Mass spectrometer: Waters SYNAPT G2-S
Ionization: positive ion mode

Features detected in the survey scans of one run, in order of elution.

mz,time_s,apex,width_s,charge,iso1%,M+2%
136.063,631,2.3e2,8,-,-,-
280.118,631,2.2e2,8,-,-,-
223.027,631,1.8e2,9,-,-,-
616.462,632,7.1e2,8,1,37,-
378.329,632,5.9e2,14,-,-,-
333.299,632,5.8e2,15,-,-,-
713.322,632,5.0e2,10,-,-,-
358.104,632,4.1e2,11,-,-,-
345.245,632,3.9e2,18,-,-,-
199.043,632,3.2e2,10,-,-,-
281.246,632,2.8e2,9,-,-,-
625.361,632,2.8e2,11,-,-,-
100.113,632,2.5e2,11,-,-,-
269.065,632,2.4e2,19,-,-,-
867.373,633,3.2e2,13,-,-,-
227.986,634,9.2e2,36,-,-,-
595.223,634,4.8e2,13,-,-,-
330.069,634,4.8e2,19,-,-,-
1189.516,634,4.3e2,31,-,-,-
256.978,634,4.3e2,22,-,-,-
539.250,634,4.1e2,10,-,-,-
239.003,634,3.2e2,22,-,-,-
749.258,634,2.7e2,15,-,-,-
124.965,634,2.6e2,5,-,-,-
213.970,635,9.0e2,16,-,-,-
671.511,635,8.1e2,13,-,-,-
789.604,635,5.1e2,14,-,-,-
598.318,635,4.8e2,22,-,-,-
212.237,635,4.5e2,25,-,-,-
394.199,635,3.5e2,8,-,-,-
830.005,635,3.2e2,6,-,-,-
614.313,635,2.5e2,9,-,-,-
470.183,636,8.3e2,18,-,-,-
785.477,636,7.0e2,5,2,106,-
255.980,636,5.6e2,22,-,-,-
745.586,636,4.8e2,6,-,-,-
268.013,636,4.5e2,19,-,-,-
1035.371,636,3.8e2,8,-,-,-
255.016,636,3.5e2,32,-,-,-
268.978,636,3.4e2,14,-,-,-
611.242,636,1.9e2,8,-,-,-
763.464,637,7.0e2,5,2,79,-
876.655,637,6.3e2,7,-,-,-
807.490,637,5.3e2,7,2,121,-
741.451,637,5.0e2,6,2,98,-
785.490,637,3.7e2,7,-,-,-
713.183,637,3.4e2,26,-,-,-
719.440,637,3.4e2,5,-,-,-
391.194,637,3.3e2,12,-,-,-
512.139,637,2.9e2,7,-,-,-
544.457,637,2.0e2,10,-,-,-
434.170,638,7.7e2,6,-,-,-
154.983,638,5.8e2,45,-,-,-
484.199,638,5.5e2,29,-,-,-
350.253,638,4.4e2,53,-,-,-
273.113,638,3.4e2,15,-,-,-
282.279,638,3.2e2,36,-,-,-
319.045,638,2.3e2,12,-,-,-
170.129,639,2.4e2,7,-,-,-
438.146,640,8.4e2,81,-,-,-
152.025,640,6.7e2,18,-,-,-
197.974,640,5.2e2,32,-,-,-
274.010,640,5.0e2,6,-,-,-
876.667,640,4.6e2,22,-,-,-
357.195,640,3.5e2,17,-,-,-
290.033,640,2.9e2,14,-,-,-
256.051,640,2.4e2,7,-,-,-
357.101,641,8.6e2,28,-,-,-
471.185,641,4.1e2,83,-,-,-
777.974,641,3.8e2,5,-,-,-
237.057,641,3.2e2,14,-,-,-
285.334,641,2.9e2,17,-,-,-
180.105,641,2.2e2,10,-,-,-
711.435,642,7.5e2,6,-,-,-
300.916,642,7.1e2,4,-,-,-
755.459,642,5.6e2,5,-,-,-
259.012,642,4.6e2,35,-,-,-
490.136,642,4.3e2,46,-,-,-
791.388,642,3.7e2,15,-,-,-
710.232,642,3.3e2,22,-,-,-
283.118,642,3.1e2,5,-,-,-
315.280,643,3.4e2,24,-,-,-
412.174,643,3.2e2,11,-,-,-
1139.834,643,2.6e2,16,-,-,-
891.678,643,2.5e2,19,-,-,-
183.194,643,2.5e2,17,-,-,-
113.071,644,8.6e2,21,-,-,-
153.021,644,4.3e2,29,-,-,-
277.216,644,3.3e2,4,-,-,-
655.344,644,3.3e2,25,-,-,-
239.055,644,3.1e2,21,-,-,-
243.019,644,3.0e2,8,-,-,-
255.993,644,2.8e2,8,-,-,-
231.977,644,2.4e2,8,-,-,-
765.455,645,4.1e2,5,-,-,-
133.065,645,3.5e2,7,-,-,-
241.070,645,3.1e2,25,-,-,-
451.159,645,2.6e2,10,-,-,-
632.251,647,8.7e2,11,-,-,-
715.336,647,7.4e2,9,-,-,-
253.018,647,6.2e2,11,-,-,-
340.230,647,5.5e2,43,-,-,-
446.219,647,3.9e2,11,-,-,-
245.996,647,3.9e2,19,-,-,-
748.366,647,3.8e2,9,-,-,-
199.044,647,3.5e2,13,-,-,-
357.143,647,3.4e2,14,-,-,-
228.057,647,3.3e2,9,-,-,-
539.244,647,3.2e2,11,-,-,-
274.092,647,3.1e2,32,-,-,-
599.322,647,3.1e2,27,-,-,-
286.988,647,2.8e2,13,-,-,-
273.076,647,2.7e2,17,-,-,-
286.952,647,2.4e2,11,-,-,-
361.166,648,4.5e2,17,-,-,-
166.037,648,3.5e2,14,-,-,-
318.278,648,3.3e2,21,-,-,-
474.162,649,5.1e2,7,-,-,-
226.007,649,4.0e2,13,-,-,-
674.193,649,3.0e2,7,-,-,-
340.224,649,2.9e2,13,-,-,-
671.281,649,2.8e2,11,-,-,-
600.317,649,2.5e2,11,-,-,-
376.201,650,6.5e2,13,-,-,-
221.061,650,4.0e2,18,-,-,-
655.226,650,3.3e2,10,-,-,-
551.078,651,8.5e2,23,1,55,-
790.389,651,7.6e2,14,-,-,-
210.045,651,5.6e2,13,-,-,-
254.997,651,5.3e2,25,-,-,-
612.245,651,4.2e2,19,-,-,-
533.152,651,3.5e2,15,-,-,-
395.207,651,3.3e2,21,-,-,-
280.119,651,2.9e2,17,-,-,-
296.091,651,2.7e2,7,-,-,-
833.634,652,7.5e2,25,-,-,-
709.228,652,5.6e2,13,-,-,-
111.092,652,3.8e2,24,-,-,-
450.194,652,3.8e2,12,-,-,-
867.366,652,3.6e2,9,-,-,-
613.306,653,5.2e2,5,-,-,-
978.728,653,3.6e2,19,-,-,-
466.226,653,3.5e2,9,-,-,-
766.266,653,3.1e2,15,-,-,-
325.220,653,3.0e2,13,-,-,-
761.212,653,2.9e2,6,-,-,-
507.189,654,3.2e2,8,-,-,-
242.091,654,3.1e2,24,-,-,-
494.111,655,5.9e2,7,-,-,-
257.084,655,4.3e2,43,-,-,-
417.130,655,4.0e2,15,-,-,-
287.092,655,3.2e2,25,-,-,-
139.988,655,2.4e2,7,-,-,-
298.098,656,4.2e2,7,-,-,-
767.267,656,2.7e2,11,-,-,-
330.070,656,2.7e2,8,-,-,-
274.006,656,2.3e2,6,-,-,-
198.185,657,7.6e2,4,-,-,-
745.583,657,6.9e2,28,-,-,-
671.196,657,6.8e2,20,-,-,-
420.237,657,6.1e2,85,-,-,-
553.276,657,4.9e2,34,-,-,-
649.262,657,4.6e2,26,-,-,-
577.233,657,3.8e2,8,-,-,-
214.038,657,3.5e2,7,-,-,-
749.258,657,3.4e2,11,-,-,-
674.493,657,3.3e2,10,-,-,-
177.072,657,2.6e2,6,-,-,-
285.335,657,2.5e2,9,-,-,-
343.229,658,4.4e2,24,-,-,-
1189.517,658,4.3e2,16,-,-,-
268.012,658,3.7e2,14,-,-,-
671.280,658,3.2e2,14,-,-,-
180.998,658,2.8e2,7,-,-,-
674.502,659,6.6e2,13,-,-,-
178.159,659,4.6e2,33,-,-,-
271.099,659,4.1e2,20,-,-,-
135.993,659,3.8e2,51,-,-,-
614.321,659,3.1e2,7,-,-,-
886.311,659,2.7e2,16,-,-,-
133.014,659,2.5e2,8,-,-,-
615.224,660,5.3e2,7,-,-,-
578.245,660,3.7e2,15,-,-,-
484.199,660,3.7e2,5,-,-,-
935.698,660,3.6e2,18,-,-,-
133.064,660,2.9e2,20,-,-,-
495.114,661,7.1e2,6,-,-,-
196.993,661,3.6e2,17,-,-,-
714.182,661,2.5e2,7,-,-,-
394.201,663,7.6e2,11,-,-,-
197.976,663,4.9e2,13,-,-,-
401.178,663,4.8e2,45,-,-,-
195.062,663,4.8e2,12,-,-,-
208.975,663,4.0e2,16,-,-,-
358.101,663,3.5e2,15,-,-,-
730.157,663,3.2e2,15,-,-,-
271.082,663,2.9e2,8,-,-,-
136.026,663,2.6e2,14,-,-,-
768.192,663,2.4e2,9,-,-,-
1188.512,664,7.9e2,34,-,-,-
256.067,664,5.4e2,13,-,-,-
214.253,664,4.5e2,27,-,-,-
833.644,664,3.7e2,12,-,-,-
416.207,664,3.3e2,6,-,-,-
136.064,664,2.7e2,5,-,-,-
934.699,665,6.2e2,28,-,-,-
848.629,665,4.6e2,16,-,-,-
978.722,665,4.6e2,6,-,-,-
478.140,665,3.6e2,8,-,-,-
496.113,665,3.5e2,12,-,-,-
642.336,665,2.9e2,10,-,-,-
297.057,665,2.7e2,12,-,-,-
254.961,665,2.6e2,6,-,-,-
651.236,665,2.4e2,10,-,-,-
533.147,666,7.1e2,11,-,-,-
830.002,666,5.4e2,5,-,-,-
341.138,666,5.1e2,18,-,-,-
255.980,666,4.3e2,18,-,-,-
789.601,666,4.3e2,6,-,-,-
384.311,666,3.6e2,12,-,-,-
193.980,666,3.2e2,12,-,-,-
611.249,667,5.2e2,25,-,-,-
257.031,667,4.3e2,22,-,-,-
927.341,667,2.6e2,12,-,-,-
228.103,668,3.3e2,9,-,-,-
694.187,668,3.3e2,9,-,-,-
716.329,668,3.0e2,13,-,-,-
774.298,668,2.9e2,7,-,-,-
337.105,669,8.1e2,5,-,-,-
613.308,669,8.0e2,6,-,-,-
334.093,670,7.8e2,18,-,-,-
105.034,670,6.3e2,4,-,-,-
847.650,670,3.9e2,31,-,-,-
315.279,670,3.5e2,25,-,-,-
330.070,671,3.8e2,13,-,-,-
369.243,671,3.8e2,23,-,-,-
326.377,671,3.6e2,50,-,-,-
281.247,671,3.6e2,47,-,-,-
273.116,671,3.6e2,20,-,-,-
391.197,672,5.8e2,34,-,-,-
627.243,672,4.3e2,26,-,-,-
120.089,672,4.2e2,24,-,-,-
375.019,672,3.7e2,11,-,-,-
230.014,672,3.5e2,9,-,-,-
258.221,672,3.5e2,9,-,-,-
349.329,672,3.2e2,8,-,-,-
570.287,672,3.2e2,21,-,-,-
256.978,672,2.9e2,16,-,-,-
124.965,672,2.8e2,29,-,-,-
285.040,672,2.4e2,14,-,-,-
653.405,673,8.9e2,6,2,85,-
748.366,673,7.3e2,19,-,-,-
535.110,673,6.1e2,6,-,-,-
429.209,673,4.4e2,41,-,-,-
242.089,673,4.3e2,4,-,-,-
269.066,673,4.3e2,47,-,-,-
357.134,674,2.6e2,10,-,-,-
315.252,675,6.4e2,15,-,-,-
761.576,675,6.0e2,18,-,-,-
752.240,675,5.4e2,34,-,-,-
105.070,675,4.3e2,7,-,-,-
278.248,675,4.0e2,10,-,-,-
641.326,676,8.2e2,23,1,63,-
131.086,676,5.6e2,5,-,-,-
935.701,676,5.4e2,17,-,-,-
241.071,676,5.1e2,26,-,-,-
121.101,676,4.3e2,4,-,-,-
711.232,676,3.7e2,9,-,-,-
237.184,677,7.6e2,6,-,-,-
185.117,677,6.1e2,14,-,-,-
358.107,677,5.8e2,15,-,-,-
1189.518,677,4.9e2,13,-,-,-
133.102,677,4.5e2,7,-,-,-
401.175,677,4.5e2,6,-,-,-
544.450,677,4.1e2,5,-,-,-
253.071,677,3.4e2,17,-,-,-
270.957,679,7.1e2,12,-,-,-
237.057,679,5.9e2,15,-,-,-
290.946,679,5.8e2,9,-,-,-
357.143,679,5.6e2,22,-,-,-
515.122,679,5.5e2,22,-,-,-
552.080,679,5.0e2,12,-,-,-
408.221,679,4.9e2,56,-,-,-
198.971,679,4.0e2,13,-,-,-
133.014,679,3.9e2,26,-,-,-
220.028,679,2.8e2,22,-,-,-
768.195,679,2.7e2,12,-,-,-
256.065,680,7.3e2,8,-,-,-
744.590,680,4.3e2,8,-,-,-
239.001,680,3.8e2,20,-,-,-
194.046,680,3.3e2,11,-,-,-
417.165,681,6.8e2,10,-,-,-
393.030,681,6.1e2,73,-,-,-
259.012,681,5.2e2,19,-,-,-
614.316,681,4.4e2,22,-,-,-
280.263,681,3.7e2,11,-,-,-
473.098,681,3.6e2,20,-,-,-
650.263,681,2.2e2,10,-,-,-
535.104,682,9.2e2,33,1,46,-
271.100,682,6.8e2,16,-,-,-
214.253,682,6.0e2,14,-,-,-
271.283,682,5.3e2,11,-,-,-
364.320,682,4.9e2,20,-,-,-
494.134,682,4.4e2,9,-,-,-
166.035,682,4.2e2,13,-,-,-
484.198,682,3.0e2,11,-,-,-
847.659,682,3.0e2,7,-,-,-
731.164,682,2.5e2,5,-,-,-
286.989,683,5.5e2,17,-,-,-
613.306,683,4.9e2,8,-,-,-
616.229,683,4.3e2,36,-,-,-
791.386,684,5.5e2,6,-,-,-
936.685,684,5.5e2,5,-,-,-
1188.518,684,4.8e2,25,-,-,-
514.124,685,9.1e2,36,-,-,-
242.033,685,6.2e2,23,-,-,-
717.551,685,5.9e2,17,-,-,-
320.294,685,5.1e2,8,-,-,-
496.113,685,4.3e2,14,-,-,-
271.028,685,4.2e2,9,-,-,-
478.140,685,3.7e2,9,-,-,-
509.186,685,3.2e2,11,-,-,-
341.153,686,9.2e2,9,-,-,-
594.215,686,8.2e2,19,-,-,-
732.541,686,6.5e2,9,-,-,-
333.064,686,6.4e2,52,-,-,-
847.627,686,6.2e2,10,-,-,-
700.563,686,5.0e2,6,-,-,-
760.583,687,7.1e2,9,-,-,-
343.230,687,4.7e2,6,-,-,-
831.301,687,4.5e2,12,-,-,-
124.965,687,3.8e2,9,-,-,-
892.650,688,7.1e2,12,-,-,-
357.146,688,3.7e2,6,-,-,-
769.297,688,3.4e2,6,-,-,-
890.636,689,8.2e2,8,-,-,-
198.045,689,6.9e2,24,-,-,-
268.978,689,5.7e2,32,-,-,-
314.984,689,3.3e2,18,-,-,-
628.273,689,2.9e2,10,-,-,-
479.109,690,4.2e2,37,-,-,-
471.185,690,3.9e2,20,-,-,-
578.250,690,3.7e2,11,-,-,-
1021.364,692,8.4e2,9,-,-,-
280.096,692,5.0e2,52,-,-,-
236.168,692,3.8e2,30,-,-,-
891.675,693,6.9e2,24,-,-,-
350.254,693,6.9e2,38,-,-,-
669.404,693,6.2e2,7,-,-,-
691.921,693,6.2e2,4,-,-,-
316.125,693,4.4e2,31,-,-,-
710.208,694,7.8e2,41,-,-,-
934.699,694,7.0e2,32,-,-,-
647.391,694,6.6e2,7,-,-,-
927.336,694,6.5e2,18,1,68,-
498.363,694,5.8e2,8,-,-,-
718.304,694,5.8e2,38,-,-,-
215.019,694,4.4e2,11,-,-,-
321.240,694,4.2e2,12,-,-,-
775.295,694,3.8e2,17,-,-,-
602.191,694,3.6e2,10,-,-,-
809.336,694,3.6e2,12,-,-,-
198.972,694,3.6e2,7,-,-,-
672.195,694,3.5e2,15,-,-,-
237.058,695,8.9e2,12,-,-,-
171.138,695,8.3e2,12,-,-,-
214.967,695,7.1e2,8,-,-,-
848.623,695,6.6e2,22,-,-,-
671.280,695,6.6e2,23,-,-,-
133.086,695,6.6e2,7,-,-,-
1069.763,695,6.5e2,6,-,-,-
228.056,695,6.4e2,33,-,-,-
533.151,695,6.4e2,22,-,-,-
242.091,695,5.9e2,24,-,-,-
494.112,695,5.4e2,33,-,-,-
318.052,695,5.3e2,71,-,-,-
271.026,695,5.3e2,10,-,-,-
219.066,695,4.9e2,35,-,-,-
675.193,695,4.7e2,8,-,-,-
197.061,695,4.6e2,5,-,-,-
259.011,695,4.2e2,12,-,-,-
266.999,695,3.3e2,10,-,-,-
611.246,696,8.4e2,23,-,-,-
271.274,696,7.8e2,9,-,-,-
220.027,696,5.7e2,4,-,-,-
543.397,696,5.3e2,14,-,-,-
350.256,696,5.1e2,9,-,-,-
1068.757,696,5.1e2,12,-,-,-
341.138,696,5.1e2,4,-,-,-
183.014,696,4.6e2,20,-,-,-
299.076,696,4.5e2,13,-,-,-
850.364,696,4.0e2,11,-,-,-
528.170,696,3.9e2,40,-,-,-
270.042,696,3.8e2,12,-,-,-
274.094,696,3.8e2,11,-,-,-
429.209,696,3.5e2,16,-,-,-
119.999,696,3.5e2,11,-,-,-
421.276,696,3.4e2,9,-,-,-
358.104,697,7.9e2,21,-,-,-
240.232,697,7.0e2,20,-,-,-
